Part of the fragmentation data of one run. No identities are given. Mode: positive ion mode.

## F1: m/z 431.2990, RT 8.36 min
1. [236.090]=999
2. [213.096]=888
3. [245.087]=647
4. [349.131]=629
5. [302.094]=574
6. [141.107]=518
7. [390.249]=500
8. [413.253]=481
9. [247.070]=462
10. [375.203]=462
11. [357.188]=444
12. [395.176]=444
13. [296.287]=425
14. [111.011]=407
15. [190.022]=370
16. [261.120]=370
17. [329.184]=370
18. [332.180]=370
19. [371.178]=370
20. [377.269]=370
21. [413.298]=370
22. [133.060]=351
23. [237.114]=351
24. [395.207]=351
25. [236.131]=333
26. [241.080]=333
27. [284.139]=333
28. [346.237]=333

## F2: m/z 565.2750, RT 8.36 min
1. [384.170]=999
2. [215.146]=895
3. [442.802]=689
4. [442.816]=568
5. [267.097]=500
6. [536.279]=500
7. [302.141]=465
8. [255.165]=448
9. [292.273]=448
10. [547.411]=413
11. [211.039]=396
12. [438.120]=396
13. [308.943]=379
14. [319.185]=379
15. [520.298]=379
16. [352.828]=362
17. [294.184]=345
18. [339.032]=345
19. [385.688]=345
20. [469.758]=345
21. [490.757]=345
22. [99.044]=327
23. [256.112]=327
24. [441.812]=327
25. [457.219]=327
26. [137.050]=310
27. [250.046]=310
28. [295.754]=310

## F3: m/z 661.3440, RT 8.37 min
1. [661.353]=999
2. [578.294]=85
3. [627.294]=73
4. [493.276]=65
5. [333.237]=50
6. [645.343]=43
7. [265.110]=41
8. [570.737]=41
9. [209.076]=38
10. [117.052]=36
11. [614.940]=36
12. [632.284]=36
13. [628.338]=35
14. [208.071]=33
15. [604.176]=33
16. [311.200]=32
17. [315.097]=32
18. [365.160]=32
19. [527.047]=32
20. [601.394]=30
21. [371.241]=27
22. [447.077]=27
23. [468.269]=27

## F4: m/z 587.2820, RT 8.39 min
1. [559.302]=999
2. [564.983]=716
3. [440.964]=616
4. [165.092]=434
5. [558.298]=409
6. [265.171]=373
7. [419.217]=373
8. [310.160]=363
9. [542.593]=313
10. [288.130]=303
11. [89.054]=293
12. [319.172]=293
13. [451.252]=293
14. [558.280]=293
15. [287.115]=262
16. [332.157]=252
17. [570.337]=252
18. [271.135]=242
19. [209.945]=232
20. [395.113]=232
21. [273.137]=212
22. [317.146]=212
23. [476.250]=212
24. [545.254]=212
25. [488.179]=202
26. [506.161]=202
27. [579.304]=202
28. [181.082]=192

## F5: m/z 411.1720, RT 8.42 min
1. [297.051]=999
2. [72.084]=577
3. [243.163]=546
4. [369.711]=474
5. [213.049]=453
6. [251.113]=371
7. [271.100]=330
8. [368.244]=319
9. [370.220]=319
10. [284.140]=299
11. [300.205]=288
12. [265.162]=257
13. [251.132]=247
14. [325.130]=247
15. [330.166]=237
16. [135.108]=227
17. [394.214]=227
18. [253.032]=206
19. [304.106]=206
20. [311.831]=206
21. [209.121]=196
22. [245.081]=196
23. [257.187]=196
24. [307.157]=196
25. [139.032]=185
26. [242.216]=185
27. [289.095]=185
28. [294.870]=185

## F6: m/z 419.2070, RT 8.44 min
1. [379.219]=999
2. [379.232]=798
3. [279.153]=251
4. [401.229]=160
5. [166.083]=148
6. [279.305]=118
7. [314.184]=103
8. [296.826]=100
9. [351.196]=100
10. [158.967]=94
11. [251.135]=91
12. [277.227]=91
13. [278.101]=88
14. [289.111]=85
15. [201.073]=79
16. [293.049]=79
17. [379.260]=79
18. [183.113]=76
19. [419.210]=73
20. [82.060]=70
21. [183.051]=70
22. [378.144]=64
23. [208.074]=61
24. [301.150]=61
25. [329.145]=61
26. [402.311]=61
27. [167.090]=57
28. [291.143]=57

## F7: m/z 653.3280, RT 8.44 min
1. [481.240]=999
2. [653.325]=946
3. [413.127]=666
4. [508.557]=500
5. [128.070]=432
6. [433.248]=432
7. [561.155]=317
8. [562.381]=298
9. [357.158]=288
10. [413.138]=280
11. [379.178]=279
12. [571.993]=269
13. [166.125]=240
14. [417.203]=240
15. [524.120]=240
16. [383.204]=231
17. [378.193]=221
18. [609.399]=211
19. [635.381]=211
20. [64.977]=192
21. [281.215]=192
22. [299.112]=192
23. [564.733]=192
24. [239.109]=183
25. [261.083]=183
26. [367.758]=183
27. [429.271]=183
28. [585.268]=183

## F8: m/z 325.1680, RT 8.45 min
1. [142.092]=999
2. [323.159]=722
3. [105.035]=590
4. [153.024]=590
5. [239.145]=541
6. [255.173]=525
7. [239.084]=517
8. [307.145]=493
9. [182.154]=469
10. [141.101]=445
11. [285.133]=397
12. [268.071]=385
13. [190.083]=361
14. [202.165]=361
15. [238.120]=349
16. [141.974]=337
17. [257.144]=337
18. [255.181]=329
19. [191.103]=325
20. [224.099]=325
21. [224.199]=325
22. [308.161]=313
23. [133.058]=301
24. [266.158]=301
25. [264.094]=277
26. [207.002]=265
27. [242.129]=265
28. [93.071]=253

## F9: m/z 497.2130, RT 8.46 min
1. [210.086]=999
2. [309.132]=234
3. [311.148]=178
4. [110.035]=178
5. [123.039]=82
6. [123.045]=59
7. [223.094]=49
8. [211.101]=42
9. [211.088]=42

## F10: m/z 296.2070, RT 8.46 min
1. [224.156]=999
2. [255.179]=984
3. [100.111]=885
4. [121.105]=871
5. [79.056]=785
6. [155.984]=700
7. [131.094]=642
8. [179.094]=642
9. [255.168]=632
10. [238.164]=614
11. [83.094]=571
12. [140.922]=557
13. [81.071]=514
14. [212.059]=514
15. [93.075]=500
16. [191.034]=471
17. [205.214]=471
18. [296.206]=438
19. [256.225]=428
20. [278.199]=428
21. [170.936]=414
22. [67.054]=400
23. [81.004]=400
24. [125.061]=400
25. [249.077]=400
26. [129.072]=385
27. [141.005]=385
28. [179.144]=357

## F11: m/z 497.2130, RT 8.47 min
1. [210.087]=999
2. [110.035]=293
3. [311.148]=156
4. [211.094]=110
5. [123.047]=100
6. [223.096]=52
7. [397.178]=43

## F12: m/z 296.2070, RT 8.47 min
1. [95.087]=999
2. [255.178]=686
3. [115.085]=569
4. [267.206]=558
5. [163.114]=523
6. [210.119]=511
7. [254.150]=511
8. [175.048]=477
9. [107.083]=453
10. [223.169]=453
11. [278.193]=383
12. [214.222]=360
13. [196.110]=337
14. [254.192]=325
15. [125.025]=302
16. [239.166]=302
17. [249.974]=302
18. [167.866]=290
19. [169.018]=290
20. [100.113]=279
21. [186.225]=267
22. [161.134]=256
23. [153.101]=244
24. [195.048]=244
25. [221.105]=244
26. [223.069]=244
27. [237.135]=244
28. [101.115]=232

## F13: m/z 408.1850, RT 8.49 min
1. [139.053]=999
2. [238.141]=749
3. [281.150]=605
4. [344.165]=605
5. [287.149]=539
6. [237.162]=526
7. [183.990]=500
8. [377.200]=447
9. [307.864]=421
10. [352.994]=421
11. [269.118]=408
12. [368.228]=381
13. [197.164]=355
14. [262.154]=342
15. [228.136]=329
16. [366.174]=329
17. [391.240]=329
18. [191.185]=315
19. [277.141]=315
20. [308.171]=315
21. [320.186]=315
22. [351.190]=315
23. [362.267]=315
24. [390.242]=315
25. [115.108]=302
26. [352.216]=302
27. [106.040]=263
28. [194.078]=263

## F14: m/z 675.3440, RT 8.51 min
1. [675.344]=999
2. [593.243]=478
3. [245.867]=415
4. [508.304]=333
5. [595.250]=283
6. [180.120]=214
7. [356.162]=170
8. [666.364]=163
9. [593.328]=151
10. [195.056]=132
11. [363.195]=132
12. [413.164]=132
13. [594.270]=132
14. [139.115]=126
15. [398.205]=126
16. [461.211]=126
17. [596.098]=126
18. [285.173]=119
19. [423.167]=119
20. [630.314]=119
21. [593.286]=113

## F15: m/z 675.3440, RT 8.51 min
1. [593.242]=999
2. [425.080]=332
3. [135.089]=324
4. [594.249]=257
5. [593.268]=214
6. [425.054]=185
7. [594.267]=178
8. [397.030]=172
9. [526.167]=164
10. [239.158]=156
11. [449.136]=144
12. [153.043]=139
13. [385.157]=135
14. [149.108]=127
15. [209.135]=115
16. [344.088]=115
17. [563.263]=107
18. [367.269]=102
19. [486.250]=102
20. [386.118]=98
21. [635.345]=98
22. [659.100]=98
23. [385.273]=94
24. [519.250]=94
25. [668.364]=94
26. [321.067]=90
27. [418.243]=90
28. [426.066]=90

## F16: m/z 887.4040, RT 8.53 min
1. [887.404]=999
2. [628.330]=320
3. [599.269]=211
4. [569.307]=166
5. [826.998]=105
6. [117.968]=76
7. [595.072]=57
8. [600.287]=55
9. [841.492]=55
10. [676.374]=53
11. [758.914]=53
12. [593.241]=46
13. [600.234]=46
14. [734.814]=44
15. [311.124]=42
16. [714.054]=42
17. [760.436]=42
18. [821.624]=42
19. [829.117]=42
20. [835.584]=42
21. [848.406]=42
22. [851.961]=42
23. [600.262]=40
24. [738.311]=40
25. [601.256]=38
26. [618.801]=38
27. [621.349]=38
28. [844.311]=38

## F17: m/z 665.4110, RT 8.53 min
1. [583.224]=999
2. [620.872]=709
3. [665.415]=600
4. [621.179]=483
5. [625.201]=398
6. [290.176]=344
7. [178.126]=322
8. [311.124]=311
9. [624.301]=301
10. [333.171]=279
11. [339.163]=279
12. [473.024]=279
13. [354.186]=269
14. [583.979]=269
15. [599.270]=247
16. [215.183]=226
17. [319.128]=226
18. [498.833]=226
19. [574.283]=226
20. [259.095]=215
21. [355.233]=215
22. [506.968]=204
23. [591.283]=204
24. [658.441]=204
25. [485.148]=193
26. [641.387]=193

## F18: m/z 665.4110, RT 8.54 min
1. [665.417]=999
2. [317.138]=753
3. [512.269]=547
4. [463.133]=493
5. [378.990]=479
6. [320.671]=452
7. [359.230]=383
8. [411.092]=383
9. [493.243]=383
10. [583.947]=383
11. [211.076]=342
12. [648.356]=342
13. [538.239]=329
14. [632.693]=329
15. [289.127]=315
16. [604.339]=315
17. [635.100]=315
18. [321.246]=301
19. [561.159]=287
20. [601.290]=287
21. [359.216]=274
22. [139.077]=260
23. [311.129]=260
24. [359.150]=260
25. [651.331]=260
26. [256.203]=246
27. [353.034]=246
28. [353.062]=246

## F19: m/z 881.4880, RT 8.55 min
1. [881.489]=999
2. [596.698]=29
3. [323.101]=24
4. [392.234]=18
5. [127.074]=14
6. [161.015]=14
7. [530.222]=14
8. [766.333]=12
9. [578.111]=11
10. [730.121]=11
11. [678.131]=11
12. [513.272]=10
13. [337.219]=10
14. [865.946]=9
15. [765.363]=9
16. [766.200]=9
17. [792.080]=8
18. [799.136]=8

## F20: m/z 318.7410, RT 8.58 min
1. [272.211]=999
2. [146.106]=587
3. [174.139]=273
4. [273.212]=259
5. [254.214]=162
6. [159.116]=133
7. [230.208]=125
8. [174.131]=123
9. [105.075]=123
10. [238.147]=121
11. [171.124]=111
12. [160.121]=110
13. [244.217]=109
14. [256.185]=102
15. [238.158]=102
16. [148.118]=93
17. [160.097]=93
18. [228.157]=90
19. [228.184]=88
20. [271.203]=87
21. [147.122]=83
22. [109.072]=83
23. [230.200]=82
24. [118.082]=79
25. [200.195]=78
26. [288.171]=78
27. [115.058]=74
28. [121.097]=74

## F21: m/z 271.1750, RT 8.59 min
1. [159.117]=999
2. [145.099]=855
3. [254.117]=311
4. [145.109]=275
5. [239.088]=248
6. [225.072]=208
7. [131.089]=191
8. [117.073]=190
9. [160.129]=175
10. [119.088]=170
11. [159.127]=166
12. [200.156]=131
13. [243.209]=125
14. [255.127]=122
15. [171.116]=120
16. [187.110]=119
17. [129.073]=117
18. [185.134]=116
19. [254.108]=115
20. [105.070]=111
21. [160.120]=109
22. [146.105]=105
23. [107.084]=103
24. [173.136]=102
25. [131.083]=98
26. [144.095]=91
27. [143.088]=87
28. [161.132]=87

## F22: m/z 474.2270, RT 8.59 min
1. [159.083]=999
2. [393.123]=865
3. [228.919]=730
4. [352.140]=692
5. [295.172]=672
6. [415.172]=634
7. [301.237]=577
8. [105.070]=538
9. [360.043]=500
10. [411.041]=500
11. [183.154]=461
12. [229.047]=461
13. [293.092]=461
14. [366.233]=461
15. [426.197]=461
16. [433.151]=461
17. [221.145]=442
18. [271.209]=442
19. [330.242]=423
20. [379.936]=404
21. [131.971]=384
22. [435.244]=384
23. [444.163]=384
24. [458.250]=384
25. [93.066]=365
26. [258.784]=365
27. [337.140]=365
28. [393.143]=365

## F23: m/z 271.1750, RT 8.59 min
1. [145.101]=999
2. [159.118]=774
3. [239.090]=222
4. [173.134]=163
5. [131.084]=154
6. [171.120]=140
7. [254.110]=121
8. [147.119]=103
9. [160.122]=100
10. [117.069]=94
11. [254.123]=93
12. [119.089]=88
13. [105.070]=85
14. [157.103]=83
15. [225.072]=77
16. [146.102]=71
17. [129.073]=68
18. [143.085]=67
19. [144.094]=67
20. [185.143]=66
21. [187.149]=66
22. [185.129]=66
23. [133.097]=63
24. [161.130]=58
25. [183.118]=52
26. [132.094]=51
27. [117.076]=47
28. [240.105]=46

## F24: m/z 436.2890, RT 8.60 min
1. [237.121]=999
2. [194.118]=303
3. [376.283]=202
4. [194.109]=171
5. [377.287]=157
6. [229.170]=66
7. [238.123]=57
8. [161.045]=57
9. [222.180]=57
10. [184.026]=55
11. [195.120]=55
12. [272.131]=54
13. [136.085]=44

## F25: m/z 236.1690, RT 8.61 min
1. [222.127]=999
2. [221.121]=997
3. [95.083]=865
4. [208.108]=696
5. [207.102]=622
6. [79.061]=609
7. [206.099]=609
8. [166.126]=597
9. [191.087]=585
10. [159.117]=548
11. [234.111]=512
12. [149.097]=463
13. [209.112]=414
14. [221.043]=390
15. [190.078]=353
16. [121.100]=329
17. [115.050]=317
18. [202.079]=305
19. [135.072]=293
20. [193.110]=293
21. [150.961]=280
22. [220.099]=280
23. [134.100]=256
24. [139.979]=256
25. [205.096]=256
26. [224.057]=256
27. [67.057]=244
28. [108.956]=244

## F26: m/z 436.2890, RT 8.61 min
1. [237.121]=999
2. [376.284]=482
3. [194.114]=279
4. [376.298]=201
5. [436.288]=188
6. [377.275]=180
7. [277.195]=164
8. [238.124]=148
9. [194.132]=117
10. [256.202]=89
11. [241.056]=78
12. [361.995]=78
13. [395.213]=78
14. [292.134]=75
15. [161.094]=67
16. [223.120]=67
17. [260.153]=67
18. [282.152]=67
19. [324.991]=62
20. [240.128]=59
21. [206.160]=56
22. [235.213]=56
23. [347.132]=56
24. [339.232]=54
25. [272.167]=51
26. [341.176]=51
27. [222.177]=48
28. [239.136]=48

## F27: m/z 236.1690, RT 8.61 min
1. [221.117]=999
2. [208.110]=545
3. [107.089]=542
4. [207.120]=501
5. [123.129]=493
6. [147.125]=355
7. [134.017]=346
8. [155.089]=346
9. [222.116]=346
10. [130.072]=337
11. [125.082]=320
12. [132.096]=311
13. [95.088]=294
14. [154.125]=242
15. [195.107]=233
16. [99.050]=225
17. [221.127]=219
18. [180.140]=216
19. [72.938]=207
20. [107.061]=207
21. [161.101]=207
22. [177.062]=207
23. [207.101]=190
24. [93.069]=182
25. [208.154]=182
26. [107.081]=173
27. [122.060]=173
28. [123.080]=173

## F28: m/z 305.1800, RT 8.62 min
1. [220.119]=999
2. [128.065]=602
3. [287.255]=547
4. [133.100]=506
5. [289.121]=479
6. [204.090]=397
7. [288.178]=397
8. [144.988]=370
9. [288.270]=370
10. [106.082]=356
11. [184.115]=342
12. [105.066]=329
13. [219.076]=329
14. [305.177]=329
15. [258.132]=301
16. [259.214]=301
17. [273.067]=301
18. [288.037]=301
19. [129.882]=287
20. [176.028]=287
21. [229.152]=287
22. [260.208]=287
23. [278.169]=287
24. [182.067]=274
25. [193.065]=274
26. [194.087]=274
27. [249.160]=274
28. [90.016]=260

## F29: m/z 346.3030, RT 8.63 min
1. [298.312]=999
2. [299.320]=211
3. [118.091]=98
4. [122.079]=73
5. [285.139]=70
6. [299.308]=59
7. [241.134]=52
8. [305.277]=51
9. [284.289]=43
10. [329.315]=41

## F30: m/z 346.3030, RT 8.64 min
1. [298.317]=999
2. [298.306]=960
3. [122.081]=224
4. [328.324]=123
5. [88.077]=121
6. [299.311]=113
7. [306.211]=111
8. [328.300]=109
9. [186.137]=94
10. [329.317]=94
11. [265.158]=87
12. [248.174]=68
13. [306.280]=68
14. [118.080]=65
15. [222.981]=65
16. [218.157]=60
17. [304.222]=58
18. [316.940]=51
19. [120.040]=48
20. [174.037]=48
21. [240.989]=48
22. [259.122]=48
23. [301.246]=48
24. [306.185]=48
25. [72.088]=46
26. [121.064]=46
27. [143.089]=46
28. [305.103]=46

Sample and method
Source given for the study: cover crops
Preparation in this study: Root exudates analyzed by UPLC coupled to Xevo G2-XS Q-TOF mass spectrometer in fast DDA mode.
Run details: material: root exudate
Data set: CoverCrop RootExudates LCMS/MS DDA
